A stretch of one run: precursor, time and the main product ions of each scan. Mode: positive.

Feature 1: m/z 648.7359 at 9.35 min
intense: 648.7336. moderate: 184.8875	340.4008	369.3376	592.6719	646.7205. faint: 171.0162	213.0819	311.1641	370.3722.

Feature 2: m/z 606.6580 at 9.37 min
intense: 606.6606. moderate: 267.2698	268.2767	284.2848	296.3294	323.3340	352.3950	354.3729	590.6637	604.6672.

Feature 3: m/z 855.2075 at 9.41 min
intense: 855.2061. moderate: 355.0688	356.0688	357.0659	359.0276. faint: 223.0634	285.0079	299.0613	358.0674	361.0250.

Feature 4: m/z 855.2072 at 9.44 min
intense: 855.2104. moderate: 167.0574	223.0626	299.0627	300.0615	355.0714	356.0720	357.0695	359.0303. faint: 301.0486.

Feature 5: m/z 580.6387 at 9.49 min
intense: 300.3243	578.6614. moderate: 268.3079	282.2824	282.3167	284.2805	296.3279	301.3296	580.6334. faint: 281.3054.

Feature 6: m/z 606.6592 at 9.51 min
intense: 606.6511. moderate: 97.1008	109.1029	267.2645	282.3156	296.3349	323.3265	437.1940	590.6535	604.6749.

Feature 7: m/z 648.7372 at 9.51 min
intense: 648.7348. moderate: 284.2949	592.6722	646.7190. faint: 121.1038	135.1112	264.2852	310.2195	340.3916	396.4380.

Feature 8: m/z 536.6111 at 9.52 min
intense: 536.6108. moderate: 299.0612. faint: 167.0571	282.2767	284.3301	300.0630	301.0584	344.9759	359.0266	415.0335.

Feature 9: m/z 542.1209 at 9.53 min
intense: 542.1219. faint: 167.0541	168.0571	300.3239	301.0613	302.0642	303.0578	311.2894	538.6157	539.6190.

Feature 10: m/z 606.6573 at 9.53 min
intense: 606.6564. moderate: 184.8891	267.2717	323.3296	326.3781	340.3957	590.6552. faint: 282.3063	284.3269	352.3961.

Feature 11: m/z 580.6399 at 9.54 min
intense: 299.0632	300.3272	578.6544. moderate: 167.0614	282.3131	284.3259	296.3278	301.0572	324.3646	338.3837.

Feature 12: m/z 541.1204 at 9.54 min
intense: 541.1194. moderate: 538.6179. faint: 167.0562	169.0536	299.0607	300.0610	300.3236	301.0585	302.0601	537.6160.

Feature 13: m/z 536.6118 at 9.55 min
intense: 536.6119. moderate: 167.0562	299.0613	300.0625. faint: 225.0435	281.0511	301.0595	344.9748	359.0284	415.0378.

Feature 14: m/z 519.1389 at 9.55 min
intense: 167.0553	299.0607	300.0643	344.9725. moderate: 168.0627	225.0422	239.0950	266.9947	281.0503	301.0608.

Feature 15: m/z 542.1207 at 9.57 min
intense: 542.1219. faint: 149.0443	167.0578	300.3348	301.0565	302.0607	303.0551	346.9715	538.6196	539.6195.

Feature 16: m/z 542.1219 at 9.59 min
intense: 542.1210. moderate: 284.2864	300.3208	311.2980	538.6144	539.6257. faint: 167.0586	241.1030	301.3226	362.0227.

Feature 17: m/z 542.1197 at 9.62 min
intense: 538.6221	542.1202. moderate: 300.0612	300.3286	301.3274	499.2747	539.6224. faint: 225.0399	256.2691	284.3059.

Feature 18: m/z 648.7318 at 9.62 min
intense: 648.7376. moderate: 262.9961	284.2968	340.3545	592.6891	646.7097. faint: 111.1200	112.1208	123.0431	300.2213.

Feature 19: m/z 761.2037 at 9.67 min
intense: 223.0649	299.0611	355.0723. moderate: 224.0648	225.0444	285.0106	300.0628	356.0687	357.0665	371.1027.

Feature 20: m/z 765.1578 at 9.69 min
intense: 765.1537. moderate: 223.0649	225.0466	299.0590	355.0700	356.0681	357.0679. faint: 224.0644	300.0625	301.0597.

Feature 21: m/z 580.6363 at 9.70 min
intense: 300.3249	578.6584. moderate: 296.3318	299.3073	300.2781	301.3325	580.6415. faint: 96.0954	312.3642	352.3844.

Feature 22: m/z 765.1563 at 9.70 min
intense: 765.1536. moderate: 223.0620	225.0515	299.0631	300.0635	301.0618	355.0680	356.0677	357.0620	358.0656.

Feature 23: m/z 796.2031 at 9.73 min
intense: 237.0771	356.0704	796.2024. moderate: 223.0651	238.0815	239.0798	286.0109	355.0771	357.0684	359.0612.

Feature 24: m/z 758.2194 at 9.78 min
intense: 167.0562	225.0426	239.0930	299.0626	300.0617	359.0281	415.0354. moderate: 301.0572	355.0717	360.0250.

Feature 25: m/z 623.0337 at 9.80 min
intense: 477.9869	540.0044	620.7075	623.0330. moderate: 351.9591	413.9776	415.9729	455.9842	475.9991	558.0150.

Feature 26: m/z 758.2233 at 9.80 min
intense: 225.0435	239.0942	299.0613	355.0687	359.0271. moderate: 167.0548	300.0582	301.0610	360.0258	429.0877.

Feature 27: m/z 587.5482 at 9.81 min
intense: 587.5482. faint: 133.0279	173.1181	185.1291	205.0574	284.3111	340.3932	372.2585	558.0172	559.0098.

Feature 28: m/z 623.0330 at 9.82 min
intense: 393.9716	477.9865	540.0046	558.0168	620.7064	623.0299. moderate: 413.9793	415.9731	455.9848	475.9959.

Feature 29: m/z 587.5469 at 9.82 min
intense: 587.5479. faint: 150.1298	185.8895	237.1029	249.0281	327.1491	341.3659	345.1705	519.2606	558.0011.

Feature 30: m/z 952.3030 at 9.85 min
intense: 433.0751	541.1194	542.1235	543.1190. moderate: 355.0699	371.0968	434.0764	467.1000	468.1022	615.1362.

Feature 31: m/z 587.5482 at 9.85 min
intense: 587.5475. faint: 137.1310	168.9603	284.2769	308.2231	325.1537	334.2968	558.0143.

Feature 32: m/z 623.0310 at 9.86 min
intense: 477.9873	540.0067	558.0202	620.7072	623.0330. moderate: 331.9526	393.9688	415.9711	455.9889	475.9926.

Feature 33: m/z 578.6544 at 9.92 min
intense: 300.3274	578.6555. moderate: 270.3151	282.3048	295.3030	300.3000	324.3618	326.3817	575.4136	576.6382.

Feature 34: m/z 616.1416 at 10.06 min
intense: 239.0943	357.0672	358.0675	616.1387. moderate: 167.0565	240.0977	241.0966	287.0096	301.0576	359.0637.

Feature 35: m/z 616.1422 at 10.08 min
intense: 167.0547	239.0942	240.0981	241.0966	287.0086	301.0616	356.0677	357.0689	358.0693	616.1436.

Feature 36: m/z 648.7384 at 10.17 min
intense: 648.7336. moderate: 646.7374. faint: 125.1224	189.1261	200.9618	312.3572	380.3809	477.1846	511.2653	645.6713.

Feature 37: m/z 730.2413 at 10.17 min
intense: 237.0809. moderate: 238.0766	239.0743	686.4407. faint: 141.1252	182.0761	426.9536	507.1589	685.4369	687.4437.

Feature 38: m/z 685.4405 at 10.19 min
intense: 685.4329. faint: 111.0848	218.9288	237.0744	308.9727	402.2255	435.0711	618.4977	644.3984	683.6183.

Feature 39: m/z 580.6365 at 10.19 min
intense: 578.6613. moderate: 282.2838	282.3148	300.3264	301.3265	580.6432. faint: 284.3354	340.3813	356.3959	577.3788.

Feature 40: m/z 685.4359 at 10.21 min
intense: 685.4359. faint: 646.9893.

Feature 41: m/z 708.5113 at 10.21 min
intense: 495.2646	551.3293	552.3311	607.3912	663.4523. moderate: 439.2020	496.2672	608.3915	609.4003	664.4553.

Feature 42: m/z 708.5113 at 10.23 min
intense: 495.2639	551.3267	552.3290	607.3895	663.4531. moderate: 439.2018	496.2669	553.3336	608.3907	664.4575.

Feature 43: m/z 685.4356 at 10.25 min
intense: 685.4348. faint: 685.2676	685.5926.

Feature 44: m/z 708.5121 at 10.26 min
intense: 495.2656	551.3269	607.3931. moderate: 439.2009	496.2716	552.3334	608.3936	663.4578	664.4564. faint: 553.3262.

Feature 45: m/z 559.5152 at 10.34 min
intense: 559.5137. faint: 165.0868	209.0795	211.0859	240.1193.

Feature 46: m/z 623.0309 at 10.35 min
intense: 477.9884	540.0081	620.7043	623.0298. moderate: 393.9684	413.9820	415.9697	455.9858	475.9951	558.0135.

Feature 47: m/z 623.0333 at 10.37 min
intense: 477.9872	540.0067	620.7095	623.0338. moderate: 289.9442	300.3226	393.9696	415.9776	455.9852	558.0102.

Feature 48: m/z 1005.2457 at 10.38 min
intense: 1003.2476	1005.2413. moderate: 299.0647	301.0609	355.0687	356.0683	357.0688	358.0678	361.0199	371.1029.

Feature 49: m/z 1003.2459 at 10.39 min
intense: 299.0651	355.0708	356.0698	1003.2447. moderate: 357.0666	359.0299	360.0326	371.1014	372.1043	429.0868.

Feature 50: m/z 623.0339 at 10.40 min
intense: 477.9875	540.0063	620.7068	623.0337. moderate: 331.9544	393.9668	413.9774	455.9888	475.9955	558.0117.

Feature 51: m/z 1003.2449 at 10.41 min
intense: 299.0636	355.0673	356.0729	357.0626	359.0302	360.0321	1003.2457. moderate: 223.0630	371.1002	429.0912.

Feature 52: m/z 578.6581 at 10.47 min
intense: 300.3248	578.6605. moderate: 268.2994	282.2816	301.3283	576.6492. faint: 216.2307	284.3317	326.3840	327.3894.

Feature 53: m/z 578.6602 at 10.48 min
intense: 300.3286	578.6589. moderate: 282.2822	310.3122	328.3636	328.3841	576.6295. faint: 326.3870	356.3868	576.3921.

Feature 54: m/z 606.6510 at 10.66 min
intense: 606.6545. moderate: 239.0896	244.2639	267.2636	296.3272	323.3370	352.3924	604.5072	604.6776. faint: 284.3277.

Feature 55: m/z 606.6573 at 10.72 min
intense: 606.6553. moderate: 282.3195	323.3271	352.4006	604.6554. faint: 124.0488	284.2900	324.3565	326.3803	354.3890.

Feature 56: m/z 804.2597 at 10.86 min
intense: 237.0797. moderate: 238.0804	239.0729. faint: 205.0464	207.0435	223.0584	240.0795	299.0703	311.1083	600.3835.

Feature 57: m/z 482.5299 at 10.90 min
intense: 328.3556. moderate: 310.3449	311.3624	329.3600	356.3899. faint: 282.3192	312.3688	330.3646	356.3532	357.3867.

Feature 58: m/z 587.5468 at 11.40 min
intense: 587.5507. faint: 324.3750.

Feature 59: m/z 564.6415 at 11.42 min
intense: 282.2790	310.3090	564.6426. moderate: 281.2940	283.2809	299.3044	309.3257	311.3130	327.3345.

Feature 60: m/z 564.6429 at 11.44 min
intense: 282.2783	310.3106	564.6429. moderate: 281.2949	283.2826	299.3045	311.3123	327.3360. faint: 309.3255	328.3437.

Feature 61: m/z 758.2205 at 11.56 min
intense: 167.0549	225.0446	239.0942	299.0613	359.0270. moderate: 281.0511	300.0592	301.0559	355.0707	415.0352.

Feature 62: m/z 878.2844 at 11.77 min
intense: 237.0797. moderate: 238.0845	239.0782	299.0615. faint: 133.0513	167.0532	240.0754	243.0411	311.1008	359.0220.

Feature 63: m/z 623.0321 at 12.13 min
intense: 393.9723	477.9890	540.0065	558.0190	620.7070	623.0335. moderate: 413.9779	455.9895	475.9920	541.0120.

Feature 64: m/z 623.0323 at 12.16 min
intense: 540.0064	623.0328. moderate: 393.9695	413.9790	415.9716	455.9887	475.9955	477.9897	558.0184	620.7035.

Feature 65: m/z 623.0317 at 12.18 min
intense: 477.9867	540.0065	623.0327. moderate: 331.9542	393.9701	413.9750	455.9874	475.9938	558.0200	620.7020.

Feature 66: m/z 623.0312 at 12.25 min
intense: 477.9890	540.0076	558.0174	623.0288. moderate: 331.9547	393.9705	415.9727	455.9879	475.9923	541.0090.

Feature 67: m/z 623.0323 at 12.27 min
intense: 477.9906	540.0060	623.0332. moderate: 331.9496	393.9711	413.9774	415.9713	455.9905	475.9921	558.0163.

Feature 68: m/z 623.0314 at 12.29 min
intense: 477.9879	540.0062	623.0320. moderate: 331.9530	393.9685	413.9743	415.9743	455.9866	475.9961	558.0200.

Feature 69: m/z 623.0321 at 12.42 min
intense: 477.9896	540.0055	558.0161	623.0315. moderate: 393.9697	413.9768	415.9721	455.9869	475.9927	541.0089.

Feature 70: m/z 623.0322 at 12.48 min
intense: 477.9898	540.0057	623.0324. moderate: 393.9705	413.9764	415.9716	455.9875	475.9937	541.0093	558.0164.

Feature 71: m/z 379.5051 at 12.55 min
intense: 115.9615	133.9721	151.9788. moderate: 113.9669	131.9768	210.9215	331.2145	333.9441	336.1716	375.9665.

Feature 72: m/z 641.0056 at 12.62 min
intense: 602.0167. moderate: 177.9818	214.9208	337.1631	479.0379	518.0161	523.6815	582.0203	623.0420. faint: 465.2047.

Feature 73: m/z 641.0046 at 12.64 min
intense: 602.0234. moderate: 540.0021	562.0095	603.0297	641.0028. faint: 488.8012	560.6742	582.0217	586.8530	622.0427.

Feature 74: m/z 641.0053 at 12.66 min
intense: 602.0227	603.0250. moderate: 288.9972	540.0148	622.0286	641.0052. faint: 168.0002	250.9418	604.0320	617.9497.

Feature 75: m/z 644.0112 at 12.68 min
intense: 602.0285	644.0131. moderate: 393.9711	456.0023	517.9909	582.0168	623.0298	637.9827	639.9834. faint: 555.4041.

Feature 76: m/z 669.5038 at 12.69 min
intense: 622.0272. moderate: 602.0273	623.0261. faint: 540.0131	601.9703	603.0448	638.9943	641.0095	641.4937.

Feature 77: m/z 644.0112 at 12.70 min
intense: 602.0265	644.0085. moderate: 247.9328	352.0264	455.9924	517.9960	540.0062	582.0152	603.0406	637.9883.

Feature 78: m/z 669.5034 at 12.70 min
intense: 622.0273. moderate: 540.0060	602.0269	623.0271. faint: 391.9841	393.9787	477.9948	603.0229	641.0023	648.9907.

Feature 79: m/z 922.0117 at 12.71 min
intense: 922.0183. moderate: 622.0268. faint: 282.8841	493.7599	533.2308	545.3936	602.0399	680.9687	705.9844	915.0167.

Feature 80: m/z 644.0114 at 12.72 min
intense: 602.0251	644.0179. moderate: 477.9895	518.0014	538.0020	540.0073	582.0121	603.0187	637.9723	639.9797.

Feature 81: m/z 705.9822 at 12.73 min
intense: 602.0236	644.0110	705.9828. moderate: 582.0251	603.0270	645.0070	685.9869. faint: 339.1385	434.8224	525.7731.

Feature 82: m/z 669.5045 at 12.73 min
intense: 622.0289. moderate: 602.0248	623.0339. faint: 274.9626	519.9916	540.0069	582.0126	624.0338	649.0016.

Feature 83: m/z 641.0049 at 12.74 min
intense: 602.0217. moderate: 517.9996	540.0040	582.0223	603.0262	641.0142. faint: 393.9721	435.9756	604.0367	622.0302.

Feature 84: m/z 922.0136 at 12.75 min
intense: 922.0137. moderate: 622.0304. faint: 169.0348	288.0214	539.0386	552.4779	619.1560	707.0041	792.2193	795.6957.

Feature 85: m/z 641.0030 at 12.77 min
intense: 602.0212. moderate: 603.0227	641.0082. faint: 250.9373	476.0093	518.0089	539.9941	540.9908	562.0295	582.0220.

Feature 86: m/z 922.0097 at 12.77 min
intense: 922.0065. moderate: 622.0234. faint: 230.8620	241.8848	303.1628	430.7943	602.0345	616.1227	672.8703	705.9852.

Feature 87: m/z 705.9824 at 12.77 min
intense: 602.0239	644.0132	705.9779. moderate: 582.0275	622.0251	645.0123. faint: 345.9705	540.7646	603.0225	685.9722.

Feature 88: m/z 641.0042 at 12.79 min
intense: 602.0239. moderate: 603.0267	641.0015. faint: 517.9975	540.0109	542.0079	622.0111	637.9623.

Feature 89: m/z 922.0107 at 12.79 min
intense: 922.0056. moderate: 622.0262. faint: 282.8866	601.2413	602.0242	640.0179	705.9838	713.9592	770.4132	812.1273.

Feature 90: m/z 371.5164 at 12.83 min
intense: 100.9765	155.0038	229.9291	243.9404	247.9332	254.9365	269.9357	270.9769	309.9544	353.9636.

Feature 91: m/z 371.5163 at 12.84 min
intense: 120.9828	136.9933	138.9934	156.9979	280.9809	298.0001	300.9830.

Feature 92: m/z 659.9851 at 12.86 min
intense: 602.0202. moderate: 337.2006	603.0220	622.0264	639.9809. faint: 331.2154	393.9733	539.9887	541.0061	582.0125.

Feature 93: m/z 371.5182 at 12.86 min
intense: 95.0477	124.0892	271.9336	296.9791	307.9919	331.9484	333.9449	350.9496.

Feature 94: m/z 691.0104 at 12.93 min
intense: 540.0117	602.0198. moderate: 455.9755	477.9922	519.9977	582.0236	603.0267	622.0217	648.9965	649.9979.

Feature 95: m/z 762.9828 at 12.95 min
intense: 677.9694	695.9738	721.9479	739.9680. moderate: 502.0168	539.9991	602.0177	622.0292	705.9924	723.9826.

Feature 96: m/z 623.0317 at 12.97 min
intense: 477.9894	540.0065	558.0175	623.0323. moderate: 331.9535	393.9706	413.9771	415.9727	455.9881	475.9941.

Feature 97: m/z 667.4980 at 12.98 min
intense: 622.0292. moderate: 540.0063	602.0204	623.0311. faint: 125.9973	455.9916	478.0033	518.0074	519.9954	602.0724.

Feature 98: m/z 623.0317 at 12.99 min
intense: 477.9895	540.0054	558.0168	623.0315. moderate: 393.9701	413.9765	415.9720	455.9874	475.9939	541.0079.

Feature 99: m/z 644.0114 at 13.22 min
intense: 602.0224	644.0133. moderate: 518.0137	540.0159	582.0155	603.0236. faint: 393.9650	455.9812	562.0089	583.0233.

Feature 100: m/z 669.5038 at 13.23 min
intense: 622.0281. moderate: 602.0286	623.0447. faint: 477.9768	539.9974	624.0274	630.4733	641.0082	641.5103	648.9483.

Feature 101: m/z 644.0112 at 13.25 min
intense: 602.0219	644.0098. moderate: 393.9700	455.9823	518.0090	539.9986	562.0054	582.0217	603.0247	639.9641.

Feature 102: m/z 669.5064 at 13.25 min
intense: 622.0320. moderate: 602.0255	623.0331. faint: 488.4936	532.2444	539.9987	558.0197	603.0206	624.0298	641.0049.

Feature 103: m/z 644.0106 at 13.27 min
intense: 602.0271	644.0117. moderate: 455.9871	517.9980	538.0166	540.0168	562.0092	582.0336	603.0177	604.0208.

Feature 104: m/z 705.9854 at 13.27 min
intense: 602.0216	644.0091	705.9807. moderate: 152.9783	582.0093	622.0264	645.0149. faint: 371.9751	603.0269	685.9680.

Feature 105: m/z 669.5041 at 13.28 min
intense: 622.0269. moderate: 540.0095	602.0303	623.0313	641.0024	648.9964. faint: 263.9086	477.9875	624.0333	642.5405.

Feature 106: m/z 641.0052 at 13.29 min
intense: 602.0263. moderate: 517.9988	582.0057	603.0218	641.0038. faint: 310.8563	455.9834	540.0091	542.0364	562.0203.

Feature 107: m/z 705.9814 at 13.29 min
intense: 602.0250	644.0101	705.9839. moderate: 582.0281	622.0355	645.0253	665.9652	685.9768. faint: 517.9954	604.0358.

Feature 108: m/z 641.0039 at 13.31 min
intense: 602.0236. moderate: 540.0021	603.0217	640.9962. faint: 286.9839	358.0199	392.6837	582.0128	602.9572	604.0413.

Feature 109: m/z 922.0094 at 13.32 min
intense: 922.0156. moderate: 677.9700. faint: 211.1458	280.9575	301.1389	445.9046	504.0132	722.6447	763.9507	856.5395.

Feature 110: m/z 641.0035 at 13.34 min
intense: 602.0205. moderate: 603.0248	641.0021. faint: 371.9777	435.9767	517.9929	539.9995	582.0148	619.9540	637.9821.

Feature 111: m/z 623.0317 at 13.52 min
intense: 477.9897	540.0063	558.0159	623.0320. moderate: 331.9545	393.9704	413.9767	415.9735	455.9869	475.9937.

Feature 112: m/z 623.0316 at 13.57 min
intense: 477.9889	540.0054	623.0319. moderate: 393.9698	413.9777	415.9723	455.9869	475.9922	541.0079	558.0156.

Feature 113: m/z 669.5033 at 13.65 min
intense: 622.0254. moderate: 540.0095	602.0242	623.0328	624.0341. faint: 246.9828	305.1292	477.9930	542.0291	603.0164.

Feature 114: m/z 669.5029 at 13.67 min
intense: 622.0306	623.0349. moderate: 602.0262. faint: 331.9518	337.1996	351.9618	455.9276	475.9938	525.1141	603.0451.

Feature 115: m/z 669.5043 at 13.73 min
intense: 622.0244. moderate: 540.0149	602.0219	603.0226	623.0310	624.0266. faint: 413.9745	478.0060	639.9582	657.9861.

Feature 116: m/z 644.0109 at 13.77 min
intense: 602.0221	644.0139. moderate: 518.0054	538.0117	562.0133	582.0257	603.0366	637.9723. faint: 371.9749	540.0067.

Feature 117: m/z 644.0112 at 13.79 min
intense: 602.0217	644.0120. moderate: 353.9526	373.9669	517.9929	541.9982	582.0209	603.0331	637.9688	639.9623.

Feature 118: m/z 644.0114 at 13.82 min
intense: 602.0246	644.0134. moderate: 538.0070	582.0292	603.0421	637.9775	639.9666. faint: 518.0060	583.0220	640.9413.

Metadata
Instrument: maXis
Sample: run type: blank; method: C18 reversed phase, ESI positive, maXis Q-TOF
Project: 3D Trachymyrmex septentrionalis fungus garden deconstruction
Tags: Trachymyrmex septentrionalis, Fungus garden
